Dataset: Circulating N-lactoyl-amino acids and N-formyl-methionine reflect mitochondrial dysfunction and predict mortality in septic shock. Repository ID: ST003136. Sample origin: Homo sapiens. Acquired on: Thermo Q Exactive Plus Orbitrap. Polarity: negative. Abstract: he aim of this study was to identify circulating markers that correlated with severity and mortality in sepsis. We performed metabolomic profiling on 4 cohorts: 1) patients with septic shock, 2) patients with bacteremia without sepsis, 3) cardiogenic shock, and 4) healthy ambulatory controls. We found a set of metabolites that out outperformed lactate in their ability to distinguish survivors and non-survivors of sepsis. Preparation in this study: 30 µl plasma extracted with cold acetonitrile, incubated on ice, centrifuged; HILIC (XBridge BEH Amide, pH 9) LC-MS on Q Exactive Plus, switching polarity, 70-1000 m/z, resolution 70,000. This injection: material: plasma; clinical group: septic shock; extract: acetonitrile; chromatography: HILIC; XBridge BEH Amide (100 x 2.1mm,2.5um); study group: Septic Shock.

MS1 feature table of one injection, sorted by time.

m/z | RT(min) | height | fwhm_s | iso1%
352.079 | 2.81 | 8.3e4 | 10 | -
195.054 | 2.81 | 8.2e4 | 5 | -
218.030 | 2.81 | 7.8e4 | 7 | -
306.046 | 2.81 | 7.4e4 | 6 | -
130.011 | 2.81 | 7.3e4 | 7 | -
656.167 | 2.81 | 6.8e4 | 7 | -
284.064 | 2.81 | 6.6e4 | 7 | -
224.041 | 2.81 | 6.6e4 | 5 | -
103.052 | 2.83 | 3.8e5 | 8 | -
163.061 | 2.83 | 1.7e5 | 12 | -
224.994 | 2.83 | 9.4e4 | 7 | -
136.892 | 2.83 | 7.4e4 | 7 | -
163.072 | 2.87 | 6.8e5 | 11 | -
159.077 | 2.87 | 2.3e5 | 17 | -
147.030 | 2.87 | 8.9e4 | 27 | -
370.063 | 2.87 | 7.4e4 | 5 | -
261.024 | 2.89 | 8.1e5 | 11 | -
348.081 | 2.89 | 4.1e5 | 8 | -
97.041 | 2.89 | 2.7e5 | 109 | -
532.151 | 2.89 | 2.4e5 | 33 | -
276.998 | 2.89 | 1.1e5 | 5 | -
398.114 | 2.89 | 1.0e5 | 13 | -
435.040 | 2.89 | 9.7e4 | 13 | -
265.075 | 2.89 | 8.2e4 | 30 | -
250.951 | 2.91 | 7.2e5 | 19 | -
264.034 | 2.91 | 3.5e5 | 11 | -
443.099 | 2.91 | 1.6e5 | 7 | -
251.951 | 2.91 | 9.4e4 | 6 | -
204.088 | 2.91 | 8.9e4 | 5 | -
151.014 | 2.93 | 5.4e5 | 7 | -
150.019 | 2.93 | 3.9e5 | 11 | -
662.140 | 2.93 | 2.8e5 | 11 | 29
657.144 | 2.93 | 2.1e5 | 5 | -
483.210 | 2.93 | 1.6e5 | 8 | -
302.887 | 2.93 | 1.3e5 | 7 | -
79.957 | 2.93 | 1.0e5 | 7 | -
96.977 | 2.93 | 7.7e4 | 15 | -
617.283 | 2.95 | 8.6e5 | 13 | 44
247.014 | 2.95 | 6.2e5 | 14 | 13
340.069 | 2.95 | 3.3e5 | 12 | -
